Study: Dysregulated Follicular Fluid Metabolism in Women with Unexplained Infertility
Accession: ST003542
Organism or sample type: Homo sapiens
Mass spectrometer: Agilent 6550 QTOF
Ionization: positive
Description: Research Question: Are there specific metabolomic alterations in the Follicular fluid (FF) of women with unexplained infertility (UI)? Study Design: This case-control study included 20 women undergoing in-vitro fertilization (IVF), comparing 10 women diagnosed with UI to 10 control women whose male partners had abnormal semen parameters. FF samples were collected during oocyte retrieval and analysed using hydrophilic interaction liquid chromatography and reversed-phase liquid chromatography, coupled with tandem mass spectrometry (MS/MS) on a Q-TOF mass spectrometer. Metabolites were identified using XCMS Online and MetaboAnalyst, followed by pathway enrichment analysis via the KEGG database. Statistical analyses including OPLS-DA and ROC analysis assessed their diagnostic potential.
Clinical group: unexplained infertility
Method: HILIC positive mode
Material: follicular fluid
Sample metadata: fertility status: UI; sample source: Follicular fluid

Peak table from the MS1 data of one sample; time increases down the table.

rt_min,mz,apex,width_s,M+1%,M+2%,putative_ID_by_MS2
6.09,498.8969,1.4e4,19,-,-,
6.09,838.8316,1.2e4,19,-,-,
6.09,770.8447,1.2e4,19,-,-,
6.09,974.8055,1.1e4,19,-,-,
6.20,226.9494,8.9e4,19,-,-,
6.20,158.9623,4.4e4,19,-,-,
6.20,362.9231,2.4e4,19,-,-,
6.20,566.8834,1.4e4,19,-,-,
6.20,634.8712,1.3e4,19,-,-,
6.20,906.8181,1.2e4,19,-,-,
6.26,247.1068,9.3e3,55,-,-,
6.35,215.0982,1.7e5,18,8,-,
6.35,520.3210,2.7e4,31,37,23,
6.35,186.9097,1.7e4,37,-,-,
6.42,204.1212,1.7e6,17,9,-,
6.42,427.3024,3.8e4,17,29,-,
6.42,160.0949,3.7e4,12,-,-,
6.42,541.3804,3.1e4,17,30,-,
6.42,449.2840,2.7e4,38,29,-,
6.42,498.3387,2.7e4,28,36,-,
6.42,563.3624,2.3e4,18,36,-,
6.42,612.4168,2.1e4,17,-,-,
6.42,470.3439,2.0e4,17,-,-,
6.42,634.3991,2.0e4,28,39,20,
6.42,144.1000,1.8e4,17,-,-,
6.42,569.3745,1.6e4,25,41,-,
6.42,584.4207,1.6e4,17,-,-,
6.42,677.4403,1.5e4,18,42,-,
6.42,347.3207,1.5e4,17,-,-,
6.42,655.4582,1.4e4,17,-,-,
6.42,326.2612,1.4e4,35,-,-,
6.42,606.4022,1.3e4,21,-,-,
6.42,705.4357,1.2e4,31,45,-,
6.42,369.3025,1.2e4,28,-,-,
6.42,748.4768,1.2e4,21,43,-,
6.42,243.2264,1.1e4,21,-,-,
6.42,492.3233,1.1e4,21,-,-,
6.42,276.2843,1.1e4,17,-,-,
6.42,440.3378,1.1e4,21,-,-,
6.42,233.2424,1.1e4,17,-,-,
6.42,304.2791,1.0e4,17,-,-,
6.42,683.4535,1.0e4,21,-,-,
6.42,726.4951,1.0e4,17,-,-,
6.42,397.2967,1.0e4,35,-,-,
6.42,354.2556,9.8e3,45,-,-,
6.42,418.3569,9.5e3,17,-,-,
6.42,720.4800,9.2e3,18,45,-,
6.42,314.2631,9.0e3,21,-,-,
6.49,279.1345,5.4e4,72,-,-,
6.49,164.9280,4.0e4,62,-,-,
6.49,341.2191,2.9e4,31,-,-,
6.49,113.1059,1.9e4,41,-,-,
6.49,384.2618,1.4e4,27,-,-,
6.49,455.2967,1.4e4,30,-,-,
6.49,283.2200,1.3e4,45,-,-,
6.49,157.1429,9.1e3,37,-,-,
6.55,350.1712,7.2e4,25,23,-,
6.55,199.1534,2.1e4,20,-,-,
6.55,364.1900,1.8e4,28,33,-,
6.55,265.1187,1.6e4,36,-,-,
6.55,334.1764,1.4e4,72,-,-,
6.55,240.1784,1.2e4,34,-,-,
6.55,169.1425,1.1e4,41,-,-,
6.55,288.1026,1.0e4,17,-,-,
6.55,270.1893,9.6e3,20,-,-,
6.55,311.2138,9.3e3,21,-,-,
6.55,526.3325,8.9e3,41,-,-,
6.61,305.1117,3.6e5,16,12,4,
6.61,234.0749,2.7e5,16,-,-,
6.61,348.1533,8.6e4,16,16,-,
6.61,419.1905,7.7e4,16,21,-,
6.61,188.1737,7.6e4,20,13,-,
6.61,297.1452,6.7e4,32,-,-,
6.61,160.0327,6.0e4,13,-,-,
6.61,336.1559,5.8e4,28,17,-,
6.61,405.2122,5.8e4,20,21,-,
6.61,431.1897,4.8e4,16,-,-,
6.61,319.1286,4.8e4,13,-,-,
6.61,490.2279,4.6e4,16,22,-,
6.61,434.2381,3.9e4,25,-,-,
6.61,476.2486,3.8e4,16,-,-,
6.61,474.2318,3.8e4,16,26,-,
6.61,421.2079,3.7e4,20,25,-,
6.61,363.2013,3.3e4,48,-,-,
6.61,360.1531,3.3e4,16,-,-,
6.61,448.2546,2.8e4,20,-,-,
6.61,162.0480,2.6e4,13,-,-,
6.61,407.1929,2.5e4,20,22,-,
6.61,445.2051,2.5e4,16,-,-,
6.61,339.2041,2.4e4,16,-,-,
6.61,390.1630,2.2e4,20,-,-,
6.61,433.2060,2.2e4,20,-,-,
6.61,368.1817,2.2e4,32,-,-,
6.61,171.1490,2.0e4,28,-,-,
6.61,488.2470,1.9e4,13,-,-,
6.61,185.1376,1.9e4,32,-,-,
6.61,350.2249,1.9e4,23,-,-,
6.61,338.1713,1.9e4,23,-,-,
6.61,388.1475,1.8e4,20,-,-,
6.61,365.2178,1.8e4,24,-,-,
6.61,406.2426,1.8e4,30,-,-,
6.61,492.2443,1.7e4,20,-,-,
6.61,504.2428,1.7e4,16,-,-,
6.61,407.2275,1.7e4,16,-,-,
6.61,374.1685,1.6e4,13,-,-,
6.61,277.1165,1.6e4,20,-,-,
6.61,559.2837,1.6e4,13,-,-,
6.61,477.2790,1.6e4,44,-,-,
6.61,516.2421,1.6e4,16,-,-,
6.61,459.1849,1.6e4,16,-,-,
6.61,246.0924,1.5e4,13,-,-,
6.61,590.3271,1.5e4,16,-,-,
6.61,446.2376,1.4e4,13,-,-,
6.61,362.1690,1.4e4,25,-,-,
6.61,417.2107,1.4e4,17,-,-,
6.61,377.2189,1.4e4,28,-,-,
6.61,411.2253,1.4e4,27,-,-,
6.61,491.2965,1.4e4,24,-,-,
6.61,461.2001,1.4e4,16,-,-,
6.61,435.2308,1.4e4,16,-,-,
6.61,533.3041,1.3e4,24,-,-,
6.61,531.2892,1.3e4,16,-,-,
6.61,340.1894,1.2e4,27,-,-,
6.61,228.1805,1.2e4,28,-,-,
6.61,482.2627,1.1e4,23,-,-,
6.61,242.1951,1.1e4,20,-,-,
6.61,245.0724,1.1e4,17,-,-,
6.61,321.0850,1.1e4,13,-,-,
6.61,478.2313,1.1e4,16,-,-,
6.61,575.2812,1.1e4,13,-,-,
6.61,404.1424,1.0e4,24,-,-,
6.61,478.2684,1.0e4,20,-,-,
6.61,619.3532,9.8e3,30,-,-,
6.61,460.2531,9.8e3,13,-,-,
6.61,268.1717,9.8e3,17,-,-,
6.61,473.1997,9.1e3,16,-,-,
6.61,587.2782,9.0e3,13,-,-,
6.66,116.0696,3.0e5,20,6,-,
6.66,376.1482,1.4e5,16,17,-,
6.66,320.1596,1.3e5,20,16,-,
6.66,391.1961,1.1e5,16,18,-,
6.66,462.2329,7.4e4,16,23,-,
6.66,308.1609,6.5e4,23,19,-,
6.66,322.1763,6.1e4,20,18,-,
6.66,203.0507,4.9e4,16,-,-,
6.66,379.1978,4.2e4,23,-,-,
6.66,533.2695,4.1e4,16,-,-,
6.66,393.2129,3.9e4,20,25,-,
6.66,447.1851,3.7e4,16,-,-,
6.66,422.2396,3.7e4,23,-,-,
6.66,493.2766,2.9e4,20,-,-,
6.66,505.2748,2.7e4,20,35,-,
6.66,436.2544,2.6e4,20,-,-,
6.66,545.2689,2.5e4,16,-,-,
6.66,225.1300,2.5e4,13,-,-,
6.66,561.2647,2.4e4,16,-,-,
6.66,464.2502,2.4e4,20,-,-,
6.66,507.2916,2.3e4,20,33,-,
6.66,519.2906,2.3e4,16,35,-,
6.66,547.2854,2.3e4,16,-,-,
6.66,604.3078,2.2e4,16,-,-,
6.66,576.3125,2.1e4,20,-,-,
6.66,502.2266,2.0e4,16,-,-,
6.66,403.1952,1.9e4,16,-,-,
6.66,409.2077,1.8e4,23,-,-,
6.66,517.2730,1.7e4,16,-,-,
6.66,548.3153,1.5e4,34,-,-,
6.66,618.3222,1.5e4,16,-,-,
6.66,410.2417,1.5e4,20,-,-,
6.66,588.3098,1.5e4,16,-,-,
6.66,227.1843,1.4e4,20,-,-,
6.66,616.3069,1.4e4,13,-,-,
6.66,518.2230,1.3e4,13,-,-,
6.66,562.3329,1.3e4,24,-,-,
6.66,632.3036,1.2e4,13,-,-,
6.66,647.3495,1.2e4,16,-,-,
6.66,465.2822,1.1e4,21,-,-,
6.66,535.2877,1.1e4,20,-,-,
6.66,573.2632,1.1e4,13,-,-,
6.66,536.3159,1.0e4,16,-,-,
6.66,602.3253,1.0e4,13,-,-,
6.66,550.3308,1.0e4,20,-,-,
6.66,661.3635,9.7e3,13,-,-,
6.66,445.1690,9.7e3,13,-,-,
6.66,521.3055,9.7e3,16,-,-,
6.66,633.3681,9.4e3,20,-,-,
6.66,450.2674,9.4e3,16,-,-,
6.66,481.2773,9.3e3,20,-,-,
6.66,521.2726,9.3e3,20,-,-,
6.71,235.0595,4.1e5,27,10,3,
6.71,298.1771,1.6e5,13,16,5,
6.71,383.2290,5.5e4,20,22,-,
6.71,454.2657,5.3e4,20,27,-,
6.71,452.2501,4.8e4,20,25,-,
6.71,326.1720,4.5e4,23,20,-,
6.71,249.0744,4.2e4,28,13,-,
6.71,395.2290,3.8e4,23,26,-,
6.71,255.1349,3.4e4,20,17,-,
6.71,281.1502,3.2e4,23,16,-,
6.71,509.3065,3.0e4,20,31,-,
6.71,424.2541,3.0e4,20,28,-,
6.71,483.2915,2.9e4,20,30,-,
6.71,466.2662,2.8e4,23,29,-,
6.71,333.1059,2.6e4,32,15,-,
6.71,523.2883,2.5e4,20,-,-,
6.71,412.2552,2.3e4,32,31,-,
6.71,554.3283,2.3e4,17,31,-,
6.71,438.2690,2.3e4,20,29,-,
6.71,450.2353,2.0e4,23,-,-,
6.71,351.2039,2.0e4,23,-,-,
6.71,537.3033,1.9e4,20,-,-,
6.71,262.0694,1.8e4,32,-,-,
6.71,245.1835,1.7e4,23,27,-,
6.71,578.3281,1.6e4,20,-,-,
6.71,564.3150,1.6e4,16,-,-,
6.71,497.3064,1.5e4,20,32,-,
6.71,374.1321,1.4e4,13,-,-,
6.71,494.2673,1.3e4,28,-,-,
6.71,176.0719,1.2e4,23,-,-,
6.71,608.3416,1.2e4,20,-,-,
6.71,539.2823,1.1e4,20,-,-,
6.71,480.2453,9.8e3,23,-,-,
6.71,468.2771,9.7e3,23,-,-,
6.71,538.3244,9.6e3,20,-,-,
6.71,649.3668,8.9e3,16,41,-,
6.76,203.1484,2.7e5,17,10,-,
6.76,369.2137,2.0e5,17,19,5,
6.76,440.2503,1.4e5,17,23,6,
6.76,212.0928,1.0e5,23,10,4,
6.76,324.1921,8.1e4,17,21,-,
6.76,283.1295,7.1e4,28,20,-,
6.76,511.2873,6.0e4,17,27,-,
6.76,354.1665,4.2e4,28,18,-,
6.76,352.1872,3.9e4,32,18,-,
6.76,397.2086,3.8e4,23,24,-,
6.76,525.3022,3.6e4,17,-,-,
6.76,495.2914,3.5e4,17,32,-,
6.76,423.2262,3.0e4,32,-,-,
6.76,580.3433,2.4e4,17,-,-,
6.76,136.0743,2.4e4,10,-,-,
6.76,566.3280,2.4e4,20,38,-,
6.76,182.0795,2.3e4,13,-,-,
6.76,582.3260,2.2e4,17,33,-,
6.76,468.2451,1.9e4,23,30,-,
6.76,596.3393,1.8e4,17,-,-,
6.76,568.3430,1.7e4,17,-,-,
6.76,101.1061,1.5e4,28,-,-,
6.76,625.3655,1.5e4,17,35,-,
6.76,381.2137,1.5e4,23,-,-,
6.76,425.2041,1.5e4,20,-,-,
6.76,594.3240,1.3e4,20,-,-,
6.76,637.3654,1.3e4,17,-,-,
6.76,651.3806,1.2e4,17,35,-,
6.76,266.1052,1.2e4,28,-,-,
6.76,639.3804,1.1e4,17,-,-,
6.76,240.1235,1.1e4,59,-,-,
6.76,298.1474,1.1e4,28,-,-,
6.76,439.2197,9.8e3,28,-,-,
6.82,143.0800,4.4e4,15,-,-,
6.88,276.1414,2.6e4,16,-,-,
6.88,194.1154,2.5e4,23,14,-,
6.88,294.1518,1.6e4,23,-,-,
6.88,135.0458,1.5e4,19,-,-,
6.95,162.1123,1.2e7,20,11,1,C7H16NO3+
6.95,102.0903,7.5e4,13,-,-,
6.95,184.0923,5.0e4,13,-,-,
6.95,103.0376,4.8e4,13,-,-,
7.02,160.1316,3.9e4,21,-,-,
7.02,188.1028,1.1e4,24,-,-,
7.10,132.0755,2.1e6,17,4,-,
7.10,229.1529,3.1e5,17,11,-,
7.10,114.0647,2.1e4,17,-,-,
7.10,241.1525,2.1e4,31,15,-,
7.10,136.0467,1.2e4,17,-,-,
7.16,146.1163,4.1e5,15,-,-,
7.16,189.1581,5.9e4,30,10,-,
7.23,129.0647,4.6e5,15,5,-,
7.23,118.0597,4.7e4,11,-,-,
7.23,146.0910,3.6e4,15,-,-,
7.23,263.1029,9.4e3,42,-,-,
7.28,262.1263,9.4e4,15,-,-,
7.28,280.1365,5.2e4,15,-,-,
7.28,124.0857,4.1e4,30,7,-,
7.28,244.1157,1.4e4,15,-,-,
7.28,302.1186,1.3e4,15,-,-,
7.28,216.1215,1.1e4,15,-,-,
7.28,114.0903,1.0e4,48,-,-,
7.34,175.1178,9.8e5,30,7,1,
7.34,170.0907,1.7e5,25,8,-,
7.34,212.0928,7.5e4,30,10,-,
7.34,189.1327,4.7e4,30,-,-,
7.34,298.1770,4.2e4,25,-,-,
7.34,161.1268,3.1e4,25,-,-,
7.34,158.0904,2.2e4,30,-,-,
7.34,102.1265,1.7e4,51,-,-,
7.34,412.2551,1.3e4,30,-,-,
7.34,554.3289,1.2e4,30,-,-,
7.41,130.0490,7.8e5,14,5,-,
7.41,147.0750,2.4e5,14,5,-,
7.41,147.1121,4.1e4,14,9,-,
7.41,609.2757,3.5e4,30,34,9,
7.41,337.1684,1.4e4,10,-,-,
7.41,338.1713,1.2e4,30,-,-,
7.41,409.2081,1.2e4,30,23,-,
7.46,258.1086,9.8e5,13,8,1,C8H21NO6P+
7.46,104.1060,1.7e5,13,-,-,
7.52,385.1722,1.3e5,14,15,-,
7.52,385.2078,9.6e4,28,13,5,
7.52,399.2235,1.5e4,11,19,-,
7.56,239.1064,1.2e7,22,15,6,
7.56,477.2023,4.8e6,18,18,10,C16H37N4O8S2+
7.56,715.2999,4.4e5,18,29,15,
7.56,953.3974,2.2e5,11,40,22,
7.56,221.0934,7.8e4,18,10,-,
7.56,131.1163,4.0e4,22,7,-,
7.56,237.0880,1.4e4,22,-,-,
7.56,195.0777,1.4e4,22,-,-,
7.56,247.0901,1.1e4,25,-,-,
7.56,243.1049,8.9e3,18,-,-,
7.65,975.3798,9.8e5,18,40,26,
7.65,753.2517,3.5e4,18,30,22,
7.65,503.1949,2.2e4,22,-,-,
7.65,991.3494,1.4e4,14,40,33,
7.65,152.0362,1.1e4,18,-,-,
7.70,499.1837,1.7e6,22,19,9,
7.70,737.2816,1.4e6,22,30,18,
7.70,515.1553,5.0e4,22,22,18,
7.70,176.1014,1.8e4,25,-,-,
7.70,157.1323,1.7e4,18,-,-,
7.70,741.2803,1.4e4,18,24,-,
7.76,261.0861,2.3e6,25,8,4,
7.76,277.0598,1.8e5,25,8,11,
7.76,394.1723,1.4e5,21,16,5,
7.76,413.2145,8.0e4,13,-,-,
7.76,759.2612,5.2e4,25,-,-,
7.76,450.1900,5.2e4,17,20,9,
7.76,283.0673,5.1e4,17,9,6,
7.76,521.1622,4.1e4,13,20,13,
7.76,354.2020,3.6e4,17,18,-,
7.76,604.2054,3.3e4,18,27,-,
7.76,371.1933,1.9e4,25,-,-,
7.76,521.2255,1.8e4,13,25,-,
7.76,159.0746,1.8e4,17,-,-,
7.76,467.2136,1.6e4,17,-,-,
7.76,781.2424,1.2e4,18,-,-,
7.76,543.1456,9.5e3,25,-,-,
7.76,761.2581,8.9e3,18,-,-,
7.82,473.1556,4.8e4,17,18,9,
7.82,351.2030,3.0e4,17,-,-,
7.82,298.1765,2.8e4,25,16,-,
7.82,847.3724,2.2e4,17,43,19,
7.82,339.2024,1.8e4,21,-,-,
7.82,252.1054,1.4e4,17,-,-,
7.82,309.1625,1.4e4,13,-,-,
7.82,189.1324,1.4e4,25,-,-,
7.82,349.0820,1.3e4,21,18,-,
7.82,203.1478,1.0e4,29,-,-,
7.82,511.2868,9.9e3,32,-,-,
7.82,366.1089,9.6e3,17,-,-,
7.87,156.0752,4.2e5,33,6,-,C6H9N3O2 [M+H]+
7.87,110.0703,2.8e5,33,5,-,
7.87,175.1174,2.7e5,33,-,-,
7.87,234.0949,5.7e4,17,-,-,
7.87,170.0905,2.9e4,44,-,-,
7.87,369.2128,2.7e4,61,-,-,
7.87,223.0727,2.0e4,29,-,-,
7.87,440.2493,1.8e4,49,-,-,
7.87,124.0856,1.6e4,109,-,-,
7.87,324.1916,1.4e4,127,-,-,
7.87,255.1351,1.4e4,127,-,-,
7.87,116.0694,1.2e4,69,-,-,
7.87,452.2496,1.2e4,83,-,-,
7.87,216.0847,1.2e4,14,-,-,
7.87,305.1111,1.1e4,18,-,-,
7.87,395.2285,1.1e4,127,-,-,
7.87,130.0941,8.9e3,34,-,-,
7.93,365.2014,2.3e4,18,30,-,
7.93,113.1060,1.4e4,410,-,-,
7.93,141.0642,1.4e4,26,-,-,
7.93,245.0543,1.3e4,30,-,-,
7.93,383.2287,1.0e4,127,28,-,
7.99,309.1272,2.7e5,19,11,2,
7.99,291.1163,7.8e4,19,12,3,
7.99,273.1055,6.7e4,19,12,-,
7.99,225.0848,1.8e4,19,-,-,
7.99,308.1609,1.6e4,130,-,-,
7.99,208.0583,1.1e4,19,-,-,
8.06,229.1163,5.2e4,19,13,-,
8.06,247.0910,2.5e4,19,-,-,
8.26,322.1760,1.2e4,147,-,-,
8.38,218.1114,6.9e4,16,11,-,
8.38,147.0748,1.9e4,51,-,-,
8.38,231.0818,1.5e4,40,12,-,
8.38,281.1498,1.1e4,143,19,-,
8.45,337.1689,1.6e5,20,17,3,
8.45,157.0594,5.2e4,20,-,-,
8.45,111.0522,2.8e4,71,-,-,
8.52,114.0905,1.4e4,114,-,-,
8.66,198.0851,1.9e4,17,-,-,
8.72,269.1216,2.6e4,17,-,-,
